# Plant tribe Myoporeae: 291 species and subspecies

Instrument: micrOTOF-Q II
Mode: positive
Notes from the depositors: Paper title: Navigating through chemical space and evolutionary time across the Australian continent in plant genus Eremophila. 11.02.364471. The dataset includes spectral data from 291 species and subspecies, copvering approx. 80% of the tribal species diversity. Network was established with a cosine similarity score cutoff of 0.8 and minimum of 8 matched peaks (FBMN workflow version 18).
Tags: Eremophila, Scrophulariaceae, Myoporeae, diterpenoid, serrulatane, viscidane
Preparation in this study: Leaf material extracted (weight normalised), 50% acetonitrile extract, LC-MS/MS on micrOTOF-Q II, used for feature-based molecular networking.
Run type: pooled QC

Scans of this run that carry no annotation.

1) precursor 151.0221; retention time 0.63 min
66.0178|41%
67.0168|5%
68.9809|100%
69.9835|9%
70.9785|10%
82.0127|33%
86.9907|29%
104.9996|7%
110.0078|47%
111.0119|7%
112.0030|7%
128.0185|41%
129.0175|5%
130.0148|6%

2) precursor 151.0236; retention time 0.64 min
66.0178|24%
68.9818|100%
69.9808|14%
70.9802|11%
82.0127|23%
86.9915|23%
96.9875|17%
110.0083|57%
111.0084|8%
112.0066|9%
128.0180|25%
130.0172|5%

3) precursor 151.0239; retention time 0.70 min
66.0188|28%
68.0148|5%
68.9817|100%
69.9835|10%
70.9811|9%
82.0137|17%
83.0137|4%
86.9915|26%
88.9907|5%
96.9885|10%
110.0088|45%
111.0099|6%
128.0199|24%
130.0165|4%

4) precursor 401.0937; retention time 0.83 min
71.0522|13%
203.0520|15%
205.0686|100%
219.0126|12%
219.0828|66%
239.0433|14%
399.1139|17%

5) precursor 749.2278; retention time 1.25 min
145.0498|6%
149.0589|8%
167.0672|8%
177.0516|12%
178.0552|7%
195.0654|93%
196.0725|9%
213.0742|100%
214.0772|6%
215.0924|5%
325.1432|7%
357.1107|6%

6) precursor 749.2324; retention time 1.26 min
149.0571|7%
163.0529|6%
167.0688|8%
177.0612|9%
177.1182|5%
178.0608|5%
195.0665|96%
196.0707|11%
213.0755|100%
214.0768|9%
325.1229|6%
357.1292|7%
384.7087|5%

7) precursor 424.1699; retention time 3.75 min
93.0693|10%
121.0621|13%
131.0432|5%
139.0730|5%
149.0598|32%
150.0645|8%
167.0699|100%
168.0703|15%

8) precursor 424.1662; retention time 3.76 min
93.0682|11%
121.0658|10%
149.0574|41%
150.0622|10%
167.0702|100%
168.0741|13%

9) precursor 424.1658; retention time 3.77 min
93.0698|4%
121.0657|14%
149.0592|38%
167.0703|100%
168.0744|19%

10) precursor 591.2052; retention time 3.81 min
85.0272|32%
91.0400|6%
97.0283|6%
127.0379|14%
145.0499|76%
146.0515|5%
163.0599|100%
164.0652|7%
296.1166|5%
325.1182|14%

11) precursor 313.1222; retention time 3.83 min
69.0327|8%
81.0329|18%
85.0273|100%
91.0407|8%
97.0285|36%
99.0407|10%
109.0291|10%
127.0368|19%
145.0508|37%
159.0875|6%
167.0640|8%
233.1110|7%
233.1584|6%
251.0972|7%

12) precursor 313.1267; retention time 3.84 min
69.0375|13%
85.0273|100%
87.0420|9%
91.0364|7%
95.0458|8%
97.0300|17%
99.0412|6%
105.0400|9%
107.0492|12%
107.0757|6%
109.0240|9%
127.0388|31%
145.0480|18%
167.0851|8%

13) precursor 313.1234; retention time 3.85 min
58.0443|6%
69.0353|12%
73.0359|7%
81.0347|13%
85.0273|100%
91.0386|13%
97.0265|34%
107.0562|12%
109.0261|11%
116.0463|6%
123.0775|10%
127.0337|23%
145.0495|19%
177.0943|6%

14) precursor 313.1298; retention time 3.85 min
69.0322|11%
73.0349|8%
81.0335|13%
85.0272|100%
91.0434|10%
97.0256|37%
107.0538|7%
109.0276|7%
115.0782|8%
127.0366|20%
145.0499|33%
149.0634|7%
163.0713|14%
215.1144|11%

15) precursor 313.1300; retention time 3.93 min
69.0384|10%
73.0255|8%
79.0502|8%
81.0347|12%
85.0276|100%
87.0472|13%
91.0406|12%
97.0290|16%
99.0403|10%
109.0298|7%
118.0649|6%
127.0383|22%
145.0483|22%
215.1074|7%

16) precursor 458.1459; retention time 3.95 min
69.0309|9%
85.0284|73%
91.0377|13%
97.0304|9%
103.0370|5%
109.0258|8%
127.0364|36%
145.0485|100%
146.0521|5%
158.0582|9%
163.0595|41%
261.1069|7%
296.1120|52%
297.1207|12%

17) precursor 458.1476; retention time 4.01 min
85.0285|99%
87.0431|8%
91.0380|9%
97.0269|20%
109.0243|10%
127.0380|49%
145.0493|100%
158.0609|14%
163.0581|47%
176.0688|8%
278.0976|10%
296.1111|83%
297.1124|15%
325.1076|15%

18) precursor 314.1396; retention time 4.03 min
69.0326|10%
85.0266|100%
91.0443|14%
97.0292|41%
99.0411|9%
107.0492|8%
109.0258|15%
121.0639|10%
127.0418|14%
128.0428|10%
145.0471|31%
147.0522|8%
156.1078|7%
261.1063|9%

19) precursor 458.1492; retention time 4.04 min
85.0280|87%
86.0315|8%
91.0374|7%
97.0294|16%
99.0471|7%
103.0414|6%
127.0395|35%
145.0493|100%
146.0545|16%
158.0578|7%
163.0594|43%
278.1021|7%
296.1126|79%
297.1096|15%

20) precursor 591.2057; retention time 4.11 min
85.0282|30%
91.0380|8%
97.0278|7%
127.0386|19%
145.0491|99%
146.0538|6%
163.0603|100%
164.0630|8%
296.1105|9%
325.1121|15%

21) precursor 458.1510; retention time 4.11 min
85.0278|75%
86.0298|5%
91.0386|11%
97.0272|13%
99.0436|6%
109.0265|7%
127.0388|34%
134.0623|8%
145.0499|100%
158.0584|12%
163.0594|36%
296.1095|70%
297.1269|9%
325.1038|5%

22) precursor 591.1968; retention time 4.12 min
85.0274|26%
91.0393|7%
127.0377|15%
145.0488|80%
146.0509|6%
163.0595|100%
296.1117|6%
325.1128|17%

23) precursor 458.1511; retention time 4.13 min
69.0316|9%
85.0281|87%
91.0388|15%
97.0287|20%
109.0268|8%
127.0378|37%
134.0589|5%
145.0494|100%
146.0554|8%
158.0572|14%
163.0588|41%
278.1039|7%
296.1119|87%
297.1166|10%

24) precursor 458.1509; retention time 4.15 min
85.0284|88%
91.0385|21%
97.0278|20%
99.0415|9%
103.0363|6%
109.0289|13%
127.0389|46%
145.0493|100%
146.0517|8%
158.0596|12%
163.0596|60%
164.0636|7%
296.1109|89%
297.1148|13%

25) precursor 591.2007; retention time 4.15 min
85.0279|31%
91.0398|6%
97.0262|5%
127.0393|14%
145.0488|85%
146.0524|4%
163.0600|100%
164.0631|6%
296.1132|6%
325.1115|19%

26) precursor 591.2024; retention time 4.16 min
85.0279|35%
91.0387|7%
97.0264|7%
127.0379|18%
145.0487|95%
146.0531|5%
163.0602|100%
164.0623|6%
296.1102|9%
325.1106|16%

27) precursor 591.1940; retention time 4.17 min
85.0281|31%
91.0376|5%
127.0374|18%
145.0493|72%
146.0526|6%
163.0593|100%
164.0630|7%
296.1111|7%
325.1116|15%

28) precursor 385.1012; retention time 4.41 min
81.0385|6%
85.0256|7%
95.0849|6%
97.0281|5%
127.0369|15%
137.0585|100%
138.0602|13%
145.0480|4%
159.0336|6%
163.0378|10%
231.0493|4%

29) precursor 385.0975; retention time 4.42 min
85.0267|10%
87.0087|9%
109.0317|7%
127.0415|16%
137.0582|100%
138.0628|8%
145.0490|5%
163.0384|6%

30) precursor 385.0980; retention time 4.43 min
81.0348|9%
85.0264|10%
87.0072|4%
105.0213|4%
109.0300|9%
127.0350|17%
137.0596|100%
138.0627|9%
145.0501|7%
159.0287|7%

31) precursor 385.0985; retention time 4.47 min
85.0272|14%
105.0159|6%
109.0298|6%
127.0389|12%
137.0588|100%
138.0649|13%
145.0478|4%

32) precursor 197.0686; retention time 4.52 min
77.0398|9%
79.0528|23%
81.0700|100%
95.0538|6%
103.0572|20%
105.0706|45%
106.0710|12%
109.0654|15%
123.0754|6%
133.0640|25%
134.0864|5%
151.0749|6%

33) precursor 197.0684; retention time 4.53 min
67.0541|5%
77.0385|14%
79.0538|18%
81.0692|100%
93.0691|5%
95.0916|7%
103.0554|11%
105.0697|36%
109.0630|5%
123.0824|5%
133.0655|19%
133.1317|5%
151.0748|6%
161.0553|6%

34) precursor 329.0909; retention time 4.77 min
77.0368|8%
103.0546|18%
104.0602|6%
107.0490|13%
131.0491|100%
132.0508|6%
135.0433|44%
145.0646|5%
153.0464|6%
157.0987|5%
163.0368|19%
203.1219|6%

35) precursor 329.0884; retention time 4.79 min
79.0578|6%
103.0557|10%
107.0482|10%
121.0970|5%
131.0491|100%
132.0586|6%
135.0427|28%
136.0479|6%
163.0340|17%
181.0504|6%

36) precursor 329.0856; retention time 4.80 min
79.0553|5%
95.0455|5%
103.0530|11%
107.0470|9%
131.0485|100%
132.0507|5%
135.0424|33%
163.0357|12%

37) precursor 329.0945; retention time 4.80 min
79.0509|6%
103.0529|16%
104.0810|4%
107.0489|15%
131.0483|100%
132.0527|9%
135.0434|26%
136.0443|8%
163.0383|15%
181.0514|9%

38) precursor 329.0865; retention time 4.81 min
103.0534|10%
107.0465|17%
108.0501|4%
131.0480|100%
132.0538|11%
135.0431|35%
163.0402|14%
181.0477|6%

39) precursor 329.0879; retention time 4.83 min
103.0546|16%
105.0642|5%
107.0480|11%
131.0496|100%
132.0517|18%
135.0436|41%
163.0386|14%
181.0452|5%

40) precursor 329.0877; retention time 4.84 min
103.0553|8%
107.0482|14%
131.0484|100%
132.0509|8%
135.0449|23%
163.0396|15%

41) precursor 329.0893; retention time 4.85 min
103.0515|11%
107.0480|17%
131.0483|100%
132.0539|9%
135.0432|35%
163.0396|12%

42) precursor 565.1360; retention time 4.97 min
325.0679|21%
397.0923|17%
409.0925|52%
427.0997|100%
428.0991|22%
445.1083|43%
451.0957|16%
469.1129|23%
475.1018|16%
481.1053|26%
499.1255|34%
511.1209|46%
529.1431|49%
547.1408|48%

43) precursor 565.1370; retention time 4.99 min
379.0806|39%
409.0927|52%
427.1029|100%
428.1023|39%
445.1046|32%
446.1130|23%
481.1155|28%
499.1250|37%
511.1229|64%
512.1262|30%
529.1332|44%
530.1370|22%
547.1381|48%
548.1335|26%

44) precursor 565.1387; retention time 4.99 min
379.0828|38%
397.0815|26%
409.0892|66%
427.1034|100%
428.1034|36%
445.1077|26%
457.1029|27%
493.1048|32%
499.1274|29%
511.1245|50%
512.1253|31%
529.1293|63%
530.1359|27%
547.1501|46%

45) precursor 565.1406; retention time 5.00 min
379.0801|35%
397.0822|26%
409.0896|95%
427.0997|97%
445.1139|32%
457.1054|37%
469.1093|43%
481.1110|39%
493.1118|31%
499.1194|38%
511.1204|80%
529.1249|100%
530.1373|35%
547.1369|49%

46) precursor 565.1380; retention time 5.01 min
379.0831|41%
397.0888|26%
409.0876|100%
427.0980|89%
428.1013|42%
445.1057|31%
457.1072|22%
469.1090|28%
499.1238|42%
511.1172|62%
512.1249|23%
529.1290|65%
530.1397|20%
547.1426|58%

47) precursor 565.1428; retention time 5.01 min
379.0790|35%
397.0877|27%
409.0912|94%
427.1056|100%
428.1041|39%
445.1134|36%
457.1105|31%
469.1140|26%
493.1069|28%
499.1198|41%
511.1215|73%
529.1326|63%
530.1423|24%
547.1485|40%

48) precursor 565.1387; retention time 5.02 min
379.0832|28%
391.0789|24%
409.0874|77%
427.1003|100%
428.1038|37%
445.1110|25%
481.1130|29%
493.1187|22%
499.1237|25%
511.1221|46%
512.1324|32%
529.1307|62%
530.1360|22%
547.1468|27%

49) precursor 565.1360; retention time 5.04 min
379.0833|37%
391.0677|19%
397.0845|20%
409.0891|80%
410.0956|21%
427.1049|100%
445.1048|23%
481.1093|34%
493.1120|27%
499.1243|45%
511.1220|68%
512.1512|19%
529.1348|53%
547.1415|52%

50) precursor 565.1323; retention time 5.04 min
379.0798|26%
391.0822|19%
397.0814|18%
409.0886|84%
410.1012|22%
427.0999|100%
428.1061|28%
445.1096|21%
481.1115|27%
499.1217|38%
511.1265|49%
512.1206|23%
529.1317|41%
547.1457|29%

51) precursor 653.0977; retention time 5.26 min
301.0724|100%
302.0679|10%
303.0660|7%
339.1019|7%
471.1846|6%
477.0995|13%
506.1643|5%

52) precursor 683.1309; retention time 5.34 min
291.1216|5%
331.0795|100%
331.1636|7%
332.0768|16%
507.1046|18%

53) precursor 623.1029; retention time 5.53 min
85.0254|6%
101.0698|6%
129.0544|13%
147.0645|12%
163.0381|99%
271.0564|100%
272.0609|15%
273.0549|6%
323.0642|6%
325.0915|46%
326.1007|7%
361.9649|6%
435.1130|6%
447.0837|8%

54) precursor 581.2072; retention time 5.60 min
133.0648|8%
161.0575|38%
167.0712|10%
167.1619|6%
181.0931|5%
191.0734|7%
193.0847|100%
194.0891|12%
205.0816|6%
209.0816|23%
403.1609|12%
403.2029|7%
417.1576|5%
579.2164|9%

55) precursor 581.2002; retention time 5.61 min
161.0612|44%
162.0662|6%
162.1080|7%
167.0671|20%
168.0719|9%
181.0602|9%
181.0998|6%
193.0855|100%
194.0879|21%
205.0848|10%
209.0813|18%
403.1777|12%
417.1515|6%
579.2125|15%

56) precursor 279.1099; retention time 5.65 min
97.0283|100%
105.0690|43%
117.0683|31%
118.0753|35%
119.0857|50%
121.0631|30%
135.0789|33%
145.0630|37%
146.0725|60%
147.0777|31%
164.0798|32%
169.0992|90%
197.0979|46%
225.0860|36%

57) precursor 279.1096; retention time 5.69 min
91.0539|30%
97.0280|88%
105.0698|42%
107.0836|29%
117.0690|41%
118.0778|36%
119.0844|55%
135.0790|27%
145.0635|38%
146.0726|100%
163.0746|31%
164.0818|29%
169.0997|69%
197.0955|52%

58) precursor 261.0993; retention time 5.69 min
91.0541|32%
97.0268|31%
105.0698|47%
117.0681|53%
118.0750|43%
119.0846|55%
145.0643|36%
146.0716|100%
147.0766|29%
149.0589|32%
154.0768|35%
169.1007|60%
182.0764|26%
197.0958|26%

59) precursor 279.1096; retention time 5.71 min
97.0279|100%
105.0689|43%
117.0700|28%
118.0780|33%
119.0853|61%
135.0796|32%
145.0647|39%
146.0722|94%
147.0768|28%
163.0742|38%
164.0819|36%
169.1002|67%
187.1105|27%
197.0947|73%

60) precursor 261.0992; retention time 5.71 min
91.0530|42%
93.0698|29%
97.0279|43%
105.0713|55%
117.0674|49%
118.0772|54%
119.0844|77%
145.0636|49%
146.0722|100%
147.0788|24%
154.0763|40%
164.0846|24%
169.0981|67%
197.0969|36%

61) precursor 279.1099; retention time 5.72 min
91.0542|28%
97.0282|100%
105.0685|47%
117.0697|34%
118.0769|36%
119.0849|51%
135.0793|32%
145.0647|41%
146.0714|93%
147.0781|28%
163.0749|28%
164.0835|34%
169.1003|81%
197.0959|54%

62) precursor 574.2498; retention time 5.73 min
261.1108|37%
262.1113|7%
279.1214|100%
280.1251|20%
296.1457|6%

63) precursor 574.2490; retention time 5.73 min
261.1107|37%
262.1162|7%
279.1216|100%
280.1243|16%
296.1494|6%

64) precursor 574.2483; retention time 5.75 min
261.1100|43%
262.1135|9%
279.1220|100%
280.1283|17%
296.1480|6%

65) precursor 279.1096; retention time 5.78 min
91.0535|24%
97.0278|92%
105.0693|37%
117.0695|31%
118.0768|34%
119.0852|52%
135.0796|28%
145.0637|39%
146.0718|100%
163.0754|30%
164.0828|33%
169.1005|70%
197.0954|50%
215.1053|27%

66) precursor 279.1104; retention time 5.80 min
97.0280|98%
105.0694|45%
117.0687|36%
118.0761|30%
119.0843|54%
121.0639|32%
135.0792|31%
145.0639|44%
146.0718|100%
147.0779|26%
163.0742|36%
164.0821|33%
169.0999|70%
197.0953|53%

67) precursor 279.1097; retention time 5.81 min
97.0277|100%
105.0685|40%
117.0699|34%
118.0775|31%
119.0848|51%
121.0635|30%
135.0789|29%
145.0652|40%
146.0724|99%
163.0754|36%
164.0814|32%
169.1000|71%
197.0950|58%
215.1057|25%

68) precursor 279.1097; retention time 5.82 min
97.0278|100%
105.0691|41%
117.0698|33%
118.0782|31%
119.0849|49%
121.0643|23%
135.0801|27%
145.0641|39%
146.0723|86%
163.0753|31%
164.0812|35%
169.1008|59%
197.0963|49%
215.1059|23%

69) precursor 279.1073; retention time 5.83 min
97.0276|100%
105.0695|42%
117.0693|29%
118.0771|29%
119.0855|48%
135.0803|25%
145.0643|38%
146.0724|89%
159.1141|25%
163.0744|31%
164.0810|33%
169.1007|73%
197.0958|59%
215.1048|24%

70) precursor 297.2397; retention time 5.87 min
97.0284|60%
119.0832|30%
133.0637|23%
145.0609|29%
146.0721|62%
163.0724|34%
164.0851|46%
169.1014|30%
180.1722|100%
187.1098|33%
197.0956|51%
215.1058|65%
243.1008|27%
261.1091|30%

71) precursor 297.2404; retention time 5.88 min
97.0263|52%
145.0641|19%
146.0717|51%
149.0602|21%
163.0730|28%
164.0797|29%
165.0875|21%
169.1005|20%
180.1736|100%
197.0956|47%
215.1064|26%
225.0899|21%
243.0994|29%
261.1132|33%

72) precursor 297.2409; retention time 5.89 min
97.0280|41%
105.0691|15%
119.0821|13%
143.0822|14%
145.0624|20%
146.0721|38%
163.0776|16%
164.0821|17%
169.1002|27%
180.1721|100%
197.0928|28%
215.1042|22%
225.0890|16%
261.1089|16%

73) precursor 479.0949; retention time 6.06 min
97.0261|5%
163.0379|78%
164.0422|11%
317.0638|100%
318.0690|21%
325.0874|20%
326.0939|8%

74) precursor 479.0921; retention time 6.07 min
163.0396|43%
164.0418|4%
181.0498|4%
181.0809|5%
317.0643|100%
317.1811|7%
318.0725|24%
325.0960|15%

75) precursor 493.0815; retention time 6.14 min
99.0406|4%
147.0397|4%
315.1724|6%
316.0456|7%
317.0627|100%
318.0756|10%
415.4595|4%
493.0809|11%

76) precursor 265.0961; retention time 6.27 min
115.0532|13%
117.0693|27%
145.0663|73%
146.0719|19%
155.0569|12%
173.0597|100%
174.0621|20%
175.0753|12%
190.0638|60%
202.0583|15%
203.0659|16%
205.0829|31%
217.0887|62%
217.1292|13%

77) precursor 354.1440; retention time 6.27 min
95.0468|13%
105.0690|11%
119.0859|21%
146.0697|24%
163.0744|29%
164.0809|58%
167.0824|11%
185.0964|15%
195.0767|16%
197.0954|11%
213.0911|31%
241.0752|11%
277.1080|100%
278.1065|18%

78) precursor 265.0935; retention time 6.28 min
103.0499|7%
115.0568|15%
117.0680|36%
145.0647|96%
146.0676|11%
155.0543|10%
156.0564|9%
173.0595|100%
174.0718|16%
190.0624|29%
203.0727|15%
205.0849|29%
217.0860|49%
218.0900|15%

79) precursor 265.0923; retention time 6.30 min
117.0673|26%
145.0643|82%
146.0733|11%
147.0845|14%
155.0603|13%
156.0523|14%
173.0600|100%
174.0661|10%
190.0645|45%
191.0623|8%
203.0734|15%
205.0909|15%
217.0853|42%
218.0908|11%

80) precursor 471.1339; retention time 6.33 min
71.0474|8%
75.0460|5%
85.0282|10%
129.0531|11%
163.0375|100%
164.0398|19%
165.0472|4%
249.1660|4%
297.0771|5%
325.0840|5%

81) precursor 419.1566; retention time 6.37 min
145.0651|8%
167.0707|48%
173.0594|45%
187.0780|8%
190.0632|10%
203.0690|11%
205.0848|100%
206.0910|9%
217.0859|51%
235.0977|14%
247.0898|19%
330.1085|29%
331.1084|9%
383.1501|8%

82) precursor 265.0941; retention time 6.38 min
115.0558|18%
117.0691|33%
145.0659|83%
146.0701|19%
155.0595|15%
156.0604|11%
173.0598|100%
174.0656|12%
190.0618|75%
191.0645|12%
203.0778|9%
205.0874|19%
217.0855|43%
218.0873|10%

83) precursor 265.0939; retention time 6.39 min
115.0517|15%
117.0681|36%
129.0666|7%
145.0649|80%
147.0778|8%
155.0583|18%
156.0556|17%
173.0601|100%
174.0583|11%
190.0612|65%
202.0576|11%
203.0694|9%
205.0860|18%
217.0845|55%

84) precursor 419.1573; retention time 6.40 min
81.0332|9%
167.0703|58%
168.0756|10%
173.0608|53%
190.0621|16%
205.0860|100%
206.0881|14%
217.0852|58%
235.0957|13%
247.0967|11%
265.1034|13%
330.1074|44%
331.1107|17%
383.1494|11%

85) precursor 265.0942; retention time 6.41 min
115.0529|15%
117.0710|23%
145.0646|100%
155.0560|13%
156.0604|9%
157.0644|9%
173.0571|92%
174.0620|13%
190.0605|64%
191.0632|9%
202.0618|8%
203.0699|11%
205.0855|29%
217.0832|57%

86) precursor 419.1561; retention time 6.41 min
107.0480|13%
167.0696|69%
173.0582|63%
187.0726|16%
190.0629|14%
203.0689|12%
205.0841|100%
217.0855|56%
235.0946|18%
247.0937|20%
265.1065|14%
315.0857|16%
330.1076|41%
331.1068|16%

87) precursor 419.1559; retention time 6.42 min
145.0639|14%
167.0703|74%
173.0595|65%
190.0616|15%
203.0703|17%
205.0853|100%
206.0894|21%
217.0848|69%
235.0993|17%
247.0961|16%
265.1051|14%
315.0860|16%
330.1084|39%
343.1095|12%

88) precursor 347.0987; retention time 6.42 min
103.0529|10%
107.0484|4%
131.0488|100%
132.0524|8%
135.0431|13%
163.0389|14%

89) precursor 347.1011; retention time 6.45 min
79.0524|9%
103.0538|20%
107.0490|11%
131.0493|100%
132.0514|8%
135.0417|11%
163.0370|17%

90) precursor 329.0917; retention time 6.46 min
103.0532|17%
107.0497|9%
131.0493|100%
132.0544|7%
135.0410|11%
163.0359|8%
181.0480|5%
315.0906|11%

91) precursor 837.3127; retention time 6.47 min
167.0652|11%
205.0861|37%
206.0934|4%
217.0822|8%
235.0924|35%
236.0951|5%
265.1062|100%
266.1087|18%
330.1084|27%
383.1419|14%
401.1571|66%
402.1561|23%
402.2105|7%
419.1690|7%
